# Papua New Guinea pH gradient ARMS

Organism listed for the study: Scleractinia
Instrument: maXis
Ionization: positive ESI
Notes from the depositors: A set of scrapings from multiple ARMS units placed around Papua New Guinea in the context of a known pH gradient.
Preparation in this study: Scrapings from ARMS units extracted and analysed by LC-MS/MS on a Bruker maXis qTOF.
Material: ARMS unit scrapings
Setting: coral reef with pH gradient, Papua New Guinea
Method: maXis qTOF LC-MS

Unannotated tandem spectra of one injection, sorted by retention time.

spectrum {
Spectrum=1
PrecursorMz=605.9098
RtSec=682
mz | intensity
129.989 | 354
158.963 | 226
197.975 | 125
199.972 | 112
200.952 | 860
221.969 | 128
226.951 | 999
230.935 | 180
235.134 | 109
242.930 | 122
243.943 | 237
261.139 | 122
265.966 | 539
266.968 | 131
268.941 | 128
301.203 | 122
321.131 | 112
331.985 | 147
336.926 | 174
358.969 | 155
366.896 | 136
378.926 | 117
381.293 | 114
401.949 | 131
416.880 | 139
432.353 | 114
432.398 | 133
434.881 | 158
435.117 | 122
445.239 | 114
469.933 | 117
506.881 | 199
565.298 | 114
580.992 | 155
603.404 | 120
603.467 | 204
}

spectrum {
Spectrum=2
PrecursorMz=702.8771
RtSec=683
mz | intensity
90.980 | 24
158.963 | 179
159.967 | 27
160.972 | 21
174.931 | 23
226.951 | 999
227.958 | 45
244.960 | 28
256.965 | 22
294.940 | 169
362.927 | 397
363.930 | 36
394.304 | 22
405.203 | 22
430.917 | 150
431.925 | 21
503.883 | 30
}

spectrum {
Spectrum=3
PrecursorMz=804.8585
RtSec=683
mz | intensity
158.963 | 858
200.958 | 246
226.953 | 999
227.959 | 242
228.954 | 202
265.970 | 158
283.969 | 135
289.168 | 128
294.938 | 175
362.927 | 424
375.933 | 155
393.293 | 148
394.874 | 145
430.911 | 996
431.253 | 151
431.910 | 235
446.890 | 131
462.995 | 246
469.933 | 202
498.912 | 320
498.985 | 235
566.896 | 178
583.889 | 128
598.848 | 155
634.487 | 128
634.882 | 246
635.867 | 175
641.167 | 172
656.808 | 145
702.865 | 178
702.911 | 151
714.745 | 195
761.537 | 239
770.853 | 407
770.941 | 131
771.853 | 235
}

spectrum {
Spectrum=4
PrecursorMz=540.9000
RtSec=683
mz | intensity
106.951 | 118
129.986 | 148
135.006 | 111
158.962 | 143
159.962 | 104
175.068 | 118
176.073 | 97
197.979 | 197
198.954 | 90
198.977 | 104
200.913 | 76
200.951 | 999
201.952 | 134
202.958 | 83
226.949 | 301
242.927 | 123
243.934 | 180
252.866 | 143
265.966 | 123
266.981 | 106
268.135 | 187
268.960 | 109
270.981 | 92
304.973 | 92
309.333 | 113
310.928 | 97
332.660 | 106
362.928 | 127
366.901 | 109
369.150 | 81
403.186 | 81
430.162 | 104
433.359 | 81
475.250 | 127
503.383 | 109
539.338 | 102
}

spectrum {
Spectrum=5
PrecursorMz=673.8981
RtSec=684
mz | intensity
129.986 | 156
167.008 | 112
176.953 | 150
199.975 | 134
200.951 | 999
203.043 | 112
216.930 | 137
218.916 | 200
226.950 | 556
227.950 | 109
228.949 | 125
265.964 | 565
266.963 | 128
270.968 | 122
293.236 | 147
294.943 | 190
334.856 | 153
336.929 | 403
337.933 | 228
354.908 | 115
362.924 | 159
404.937 | 109
413.211 | 115
430.920 | 265
431.931 | 200
437.899 | 119
447.901 | 153
505.873 | 128
535.433 | 144
580.067 | 131
584.841 | 165
603.528 | 115
604.242 | 125
617.458 | 115
642.836 | 112
671.564 | 144
}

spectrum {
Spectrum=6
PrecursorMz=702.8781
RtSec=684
mz | intensity
158.963 | 85
226.951 | 999
227.952 | 37
244.976 | 24
294.941 | 136
362.929 | 325
430.914 | 211
498.921 | 20
}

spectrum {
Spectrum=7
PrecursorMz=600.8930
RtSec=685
mz | intensity
90.983 | 104
158.964 | 274
161.188 | 63
200.952 | 85
203.176 | 43
226.952 | 999
227.949 | 74
259.918 | 46
265.171 | 46
267.178 | 59
277.040 | 37
294.942 | 141
326.899 | 74
329.011 | 60
331.184 | 60
350.203 | 63
362.927 | 383
363.926 | 138
363.952 | 77
364.944 | 50
399.168 | 63
404.907 | 57
430.916 | 617
431.083 | 74
431.914 | 87
432.928 | 87
434.901 | 91
460.177 | 42
461.972 | 73
463.152 | 56
466.204 | 43
498.895 | 121
499.937 | 74
561.269 | 93
566.889 | 177
598.516 | 125
}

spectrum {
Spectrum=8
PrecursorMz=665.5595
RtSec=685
mz | intensity
135.005 | 173
158.963 | 394
216.921 | 320
218.931 | 109
226.952 | 999
227.963 | 203
249.938 | 117
265.966 | 97
283.265 | 112
284.906 | 102
294.940 | 145
295.949 | 168
323.049 | 109
352.909 | 114
361.273 | 125
362.938 | 165
363.918 | 127
378.996 | 102
395.135 | 186
422.862 | 127
423.165 | 104
430.294 | 155
430.911 | 239
435.894 | 122
441.308 | 97
461.878 | 97
469.933 | 119
488.852 | 97
490.874 | 125
498.904 | 183
551.341 | 160
556.855 | 97
598.522 | 155
634.908 | 97
663.409 | 142
663.937 | 122
}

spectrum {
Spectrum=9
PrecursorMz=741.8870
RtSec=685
mz | intensity
90.973 | 139
106.949 | 135
129.985 | 167
130.996 | 205
150.125 | 186
158.967 | 236
175.034 | 176
197.973 | 154
200.955 | 192
200.975 | 164
226.951 | 999
227.962 | 173
243.943 | 151
265.961 | 533
266.008 | 183
266.970 | 205
294.938 | 284
312.956 | 154
336.926 | 504
362.928 | 161
381.297 | 148
403.970 | 186
404.921 | 255
425.950 | 161
430.918 | 224
437.183 | 173
447.902 | 176
460.955 | 164
469.921 | 277
472.888 | 142
472.921 | 167
515.895 | 337
518.888 | 180
579.894 | 173
583.518 | 142
699.750 | 161
}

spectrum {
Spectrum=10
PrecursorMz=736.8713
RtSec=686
mz | intensity
158.963 | 122
172.008 | 159
222.960 | 141
226.952 | 975
227.958 | 223
294.941 | 266
299.000 | 122
333.964 | 112
336.924 | 122
362.928 | 999
362.958 | 149
394.896 | 112
401.941 | 122
430.914 | 611
431.926 | 117
437.175 | 114
437.870 | 120
447.935 | 135
461.972 | 149
472.906 | 125
481.907 | 133
498.908 | 523
514.875 | 106
522.398 | 112
561.024 | 117
566.892 | 220
566.968 | 133
567.899 | 112
599.126 | 122
604.903 | 170
634.870 | 223
635.902 | 234
665.544 | 114
665.631 | 117
697.804 | 159
702.872 | 159
}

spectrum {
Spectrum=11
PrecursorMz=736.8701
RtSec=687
mz | intensity
158.969 | 170
226.950 | 826
243.940 | 124
294.935 | 267
309.999 | 119
325.031 | 151
362.927 | 999
363.933 | 113
379.904 | 108
396.898 | 135
401.937 | 116
430.914 | 521
430.990 | 113
431.179 | 140
432.918 | 113
433.148 | 108
447.897 | 113
462.896 | 135
469.912 | 105
485.914 | 103
498.905 | 127
498.955 | 130
511.922 | 138
556.878 | 113
566.894 | 570
567.919 | 146
568.991 | 119
590.197 | 105
608.884 | 111
634.883 | 267
666.555 | 286
694.822 | 119
702.879 | 194
703.901 | 119
733.624 | 108
733.854 | 122
}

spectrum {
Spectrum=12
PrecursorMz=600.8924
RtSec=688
mz | intensity
158.963 | 370
221.184 | 55
226.950 | 999
227.950 | 97
228.964 | 75
243.940 | 92
270.992 | 66
294.936 | 97
302.186 | 58
326.910 | 53
337.071 | 71
343.215 | 84
354.888 | 68
362.929 | 402
364.933 | 85
368.902 | 84
372.262 | 58
375.456 | 56
394.880 | 55
395.878 | 66
399.404 | 56
404.911 | 89
420.974 | 56
422.875 | 59
430.917 | 414
430.985 | 69
431.914 | 120
432.945 | 71
498.902 | 127
499.907 | 82
500.904 | 61
533.442 | 58
566.889 | 192
598.544 | 74
598.614 | 58
599.268 | 63
}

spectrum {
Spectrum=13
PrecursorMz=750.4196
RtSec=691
mz | intensity
130.003 | 114
158.984 | 223
200.987 | 190
226.983 | 247
227.983 | 116
240.002 | 125
305.021 | 138
338.974 | 77
362.973 | 101
393.232 | 83
394.970 | 96
411.088 | 92
415.243 | 135
416.274 | 192
417.261 | 98
421.970 | 133
430.963 | 96
447.995 | 79
480.981 | 85
531.282 | 94
532.948 | 87
547.167 | 122
592.987 | 98
644.116 | 83
709.482 | 999
710.491 | 505
711.372 | 94
711.492 | 730
712.486 | 240
712.578 | 109
713.470 | 81
714.529 | 87
716.435 | 111
720.954 | 81
742.901 | 101
746.950 | 101
}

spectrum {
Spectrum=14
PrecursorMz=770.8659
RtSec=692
mz | intensity
90.982 | 43
158.971 | 290
226.964 | 725
229.975 | 36
283.884 | 40
286.927 | 39
294.956 | 205
337.827 | 38
362.950 | 609
363.960 | 71
364.953 | 42
413.322 | 42
420.899 | 35
430.939 | 999
431.943 | 167
498.931 | 520
499.936 | 71
500.481 | 38
500.938 | 58
501.029 | 38
566.861 | 39
566.924 | 429
567.015 | 38
567.931 | 54
568.932 | 53
598.871 | 39
628.910 | 39
634.912 | 97
636.884 | 38
655.855 | 38
702.901 | 72
706.883 | 63
723.184 | 44
757.422 | 61
767.666 | 40
768.526 | 37
}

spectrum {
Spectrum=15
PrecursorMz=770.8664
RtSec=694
mz | intensity
150.160 | 22
158.987 | 143
209.111 | 22
226.985 | 999
227.986 | 80
258.941 | 22
294.982 | 188
295.986 | 20
350.200 | 25
352.966 | 23
354.958 | 20
362.981 | 537
363.981 | 56
430.487 | 21
430.979 | 381
431.408 | 21
431.983 | 46
498.971 | 38
499.970 | 20
500.008 | 34
632.234 | 23
634.983 | 25
702.943 | 36
}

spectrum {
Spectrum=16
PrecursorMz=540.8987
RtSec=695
mz | intensity
130.003 | 178
130.020 | 131
133.010 | 121
135.030 | 153
158.988 | 124
198.003 | 126
200.985 | 999
201.796 | 40
202.985 | 99
222.002 | 84
226.986 | 277
242.959 | 134
266.001 | 200
268.003 | 84
268.978 | 106
282.324 | 104
293.049 | 72
294.181 | 139
335.201 | 141
336.975 | 126
338.972 | 134
369.243 | 69
430.991 | 111
448.014 | 79
514.387 | 111
527.292 | 129
538.431 | 94
}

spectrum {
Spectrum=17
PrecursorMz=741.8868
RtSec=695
mz | intensity
158.991 | 264
200.982 | 319
226.986 | 820
235.123 | 155
242.968 | 151
266.002 | 999
267.009 | 130
271.016 | 144
294.980 | 196
301.252 | 127
311.203 | 148
336.979 | 769
348.021 | 216
350.327 | 175
352.955 | 134
362.978 | 275
369.110 | 141
375.990 | 192
396.941 | 134
401.295 | 148
402.001 | 127
404.977 | 271
420.951 | 134
430.982 | 295
436.941 | 175
447.967 | 155
461.281 | 182
472.984 | 285
473.964 | 134
499.003 | 130
566.984 | 137
582.952 | 144
609.614 | 127
610.971 | 134
727.638 | 161
739.741 | 165
}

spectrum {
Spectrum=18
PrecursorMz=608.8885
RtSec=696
mz | intensity
106.971 | 139
130.007 | 134
131.010 | 83
146.147 | 109
158.991 | 349
175.067 | 86
192.120 | 147
198.014 | 91
200.989 | 999
202.991 | 109
203.025 | 106
226.992 | 501
229.000 | 116
238.013 | 94
242.986 | 144
266.006 | 539
267.017 | 119
269.002 | 134
271.023 | 104
298.967 | 81
336.155 | 119
336.988 | 283
362.987 | 218
378.025 | 56
379.993 | 106
393.371 | 119
404.998 | 137
410.972 | 73
413.454 | 58
430.969 | 58
431.002 | 81
434.958 | 63
447.993 | 137
481.014 | 94
483.470 | 73
520.672 | 91
}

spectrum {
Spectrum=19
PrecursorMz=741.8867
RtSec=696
mz | intensity
108.968 | 96
158.993 | 263
198.011 | 110
200.981 | 110
226.991 | 999
242.964 | 102
266.011 | 505
296.998 | 92
311.977 | 88
334.007 | 163
336.987 | 313
362.993 | 183
394.402 | 87
402.002 | 244
404.992 | 287
405.984 | 92
430.986 | 212
434.966 | 85
461.336 | 102
472.990 | 85
499.007 | 90
500.026 | 96
505.963 | 100
508.428 | 106
538.074 | 85
541.977 | 94
544.004 | 88
557.969 | 90
566.982 | 110
570.963 | 85
573.272 | 106
622.534 | 88
639.030 | 88
649.046 | 88
739.641 | 96
739.762 | 112
}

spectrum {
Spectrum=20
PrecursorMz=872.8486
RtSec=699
mz | intensity
135.067 | 149
158.977 | 268
226.973 | 999
227.978 | 108
251.153 | 116
362.964 | 232
396.103 | 108
430.956 | 397
431.960 | 116
467.264 | 103
469.969 | 134
472.947 | 134
484.355 | 108
498.959 | 252
499.950 | 103
520.631 | 118
530.909 | 139
537.971 | 98
566.952 | 165
600.954 | 95
634.963 | 134
666.885 | 142
668.919 | 95
702.936 | 211
705.923 | 118
758.286 | 111
770.938 | 139
771.060 | 93
771.906 | 126
777.190 | 175
832.353 | 286
838.927 | 100
848.279 | 247
869.774 | 142
869.909 | 95
869.962 | 134
}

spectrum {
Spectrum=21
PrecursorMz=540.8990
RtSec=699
mz | intensity
129.997 | 238
130.024 | 143
132.001 | 129
132.070 | 68
134.125 | 112
135.014 | 187
158.980 | 173
197.995 | 136
198.962 | 85
198.990 | 184
200.970 | 999
224.002 | 156
226.974 | 479
242.953 | 166
243.972 | 197
247.940 | 136
265.989 | 163
266.992 | 184
270.998 | 139
275.138 | 156
283.223 | 143
295.964 | 150
336.825 | 65
336.957 | 105
336.982 | 241
337.651 | 95
337.845 | 129
359.275 | 85
362.952 | 173
380.068 | 190
381.171 | 95
403.357 | 265
406.092 | 160
475.352 | 150
538.465 | 177
538.649 | 177
}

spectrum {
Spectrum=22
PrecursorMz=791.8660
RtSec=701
mz | intensity
158.972 | 242
200.958 | 131
226.116 | 219
226.965 | 999
227.969 | 111
265.969 | 137
265.994 | 125
270.988 | 174
281.947 | 125
362.947 | 438
380.913 | 145
404.942 | 114
430.939 | 117
432.947 | 216
447.921 | 273
469.955 | 142
471.445 | 162
498.956 | 174
500.945 | 108
515.916 | 117
540.914 | 145
541.935 | 120
557.916 | 159
585.948 | 108
589.094 | 137
634.965 | 114
655.204 | 120
673.915 | 134
677.915 | 162
678.977 | 154
710.423 | 134
721.596 | 114
725.215 | 182
742.901 | 117
744.875 | 120
788.688 | 142
}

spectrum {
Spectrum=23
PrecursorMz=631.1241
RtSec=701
mz | intensity
119.017 | 48
129.992 | 35
150.129 | 46
158.974 | 227
158.998 | 66
161.141 | 35
200.955 | 52
216.932 | 47
218.931 | 46
224.956 | 45
226.964 | 999
229.734 | 38
246.937 | 35
265.965 | 33
268.972 | 64
271.000 | 30
294.961 | 38
351.894 | 33
352.921 | 35
357.155 | 29
359.005 | 43
361.922 | 67
362.941 | 218
390.896 | 32
392.211 | 40
403.189 | 56
420.911 | 41
420.965 | 34
430.943 | 58
447.939 | 34
499.427 | 44
558.880 | 35
590.505 | 36
604.824 | 37
611.435 | 30
629.410 | 41
}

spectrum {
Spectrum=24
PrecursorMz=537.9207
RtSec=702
mz | intensity
90.977 | 145
91.951 | 79
129.991 | 570
135.047 | 191
158.969 | 147
159.117 | 142
159.970 | 123
190.166 | 156
197.976 | 300
199.149 | 139
200.954 | 999
221.122 | 96
226.954 | 246
228.156 | 65
239.978 | 104
242.931 | 115
251.748 | 128
264.994 | 101
265.966 | 199
266.981 | 109
282.280 | 164
282.306 | 194
304.978 | 101
330.896 | 96
331.077 | 96
435.361 | 85
499.283 | 79
520.602 | 106
535.313 | 169
535.351 | 93
536.124 | 82
536.341 | 96
536.378 | 128
}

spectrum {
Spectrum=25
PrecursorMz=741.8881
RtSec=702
mz | intensity
129.990 | 125
158.965 | 317
159.970 | 133
200.956 | 581
226.954 | 999
265.965 | 803
266.945 | 122
266.970 | 148
294.943 | 184
333.957 | 136
334.032 | 119
336.933 | 439
362.935 | 702
398.849 | 113
401.934 | 148
401.963 | 122
403.945 | 125
404.917 | 261
417.920 | 122
430.931 | 116
436.209 | 107
445.288 | 157
459.899 | 172
469.926 | 110
470.118 | 122
472.921 | 145
498.914 | 113
515.904 | 127
524.944 | 175
566.902 | 110
570.896 | 104
586.961 | 130
624.302 | 122
674.601 | 116
739.577 | 181
739.647 | 107
}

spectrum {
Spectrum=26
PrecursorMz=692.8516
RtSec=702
mz | intensity
158.964 | 196
200.956 | 179
226.953 | 999
227.948 | 196
232.903 | 248
242.928 | 175
255.100 | 260
270.979 | 243
294.940 | 363
298.940 | 260
336.935 | 209
352.902 | 376
353.921 | 209
354.904 | 406
362.932 | 487
363.939 | 243
404.915 | 265
410.427 | 209
420.890 | 799
422.857 | 201
422.889 | 273
430.921 | 704
487.203 | 179
488.882 | 226
489.891 | 179
490.876 | 192
510.993 | 171
541.816 | 162
556.855 | 192
566.902 | 213
570.853 | 209
663.877 | 171
666.844 | 222
689.163 | 162
690.649 | 158
690.795 | 209
}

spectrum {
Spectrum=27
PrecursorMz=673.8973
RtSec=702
mz | intensity
129.989 | 247
150.132 | 179
158.966 | 426
174.939 | 169
175.076 | 132
197.985 | 153
199.961 | 147
200.953 | 385
226.957 | 520
227.959 | 166
242.922 | 144
243.947 | 263
247.162 | 141
265.967 | 999
294.945 | 144
295.954 | 132
304.982 | 141
307.161 | 138
333.948 | 298
336.938 | 320
362.934 | 172
401.945 | 269
420.895 | 125
430.915 | 241
432.943 | 163
439.891 | 141
443.924 | 144
446.885 | 191
472.927 | 141
498.914 | 157
539.429 | 147
566.875 | 191
567.477 | 153
611.115 | 153
671.348 | 141
671.596 | 163
}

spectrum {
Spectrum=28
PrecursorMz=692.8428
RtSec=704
mz | intensity
158.956 | 166
172.959 | 135
200.951 | 151
216.922 | 519
217.933 | 173
218.921 | 195
226.949 | 999
227.956 | 154
243.939 | 145
260.165 | 173
265.957 | 295
266.959 | 126
270.994 | 198
287.987 | 135
294.939 | 239
301.199 | 122
326.218 | 145
336.919 | 185
337.921 | 151
339.034 | 154
352.887 | 151
354.888 | 132
362.923 | 145
366.907 | 273
379.921 | 204
406.894 | 163
408.212 | 132
418.172 | 141
420.887 | 132
426.865 | 141
434.883 | 166
458.943 | 160
485.232 | 132
524.979 | 119
594.879 | 129
689.573 | 122
}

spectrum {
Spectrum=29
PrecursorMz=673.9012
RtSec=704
mz | intensity
90.981 | 117
128.954 | 167
129.989 | 188
149.020 | 152
158.967 | 114
159.972 | 123
172.978 | 97
197.976 | 97
200.951 | 794
203.255 | 111
226.949 | 999
227.946 | 170
242.932 | 149
243.938 | 152
265.962 | 627
266.963 | 182
284.895 | 100
310.994 | 146
311.932 | 208
333.160 | 144
336.928 | 190
362.931 | 267
378.906 | 149
401.947 | 334
430.925 | 132
442.952 | 152
447.917 | 105
450.283 | 152
498.900 | 278
511.911 | 111
573.165 | 100
634.887 | 164
650.888 | 161
653.257 | 129
671.573 | 100
671.625 | 173
}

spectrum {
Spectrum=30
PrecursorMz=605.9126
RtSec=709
mz | intensity
128.952 | 90
129.985 | 345
158.967 | 267
159.087 | 75
197.981 | 126
198.974 | 92
200.951 | 999
226.947 | 445
228.955 | 87
232.899 | 85
242.924 | 122
243.949 | 160
265.963 | 486
267.966 | 102
270.985 | 97
307.935 | 87
311.922 | 100
316.965 | 80
319.230 | 117
336.928 | 236
352.192 | 129
362.933 | 146
366.905 | 148
368.107 | 83
404.923 | 131
427.064 | 85
445.218 | 102
455.035 | 100
457.879 | 100
557.405 | 80
563.402 | 58
569.370 | 156
574.611 | 107
597.300 | 61
603.503 | 117
603.557 | 100
}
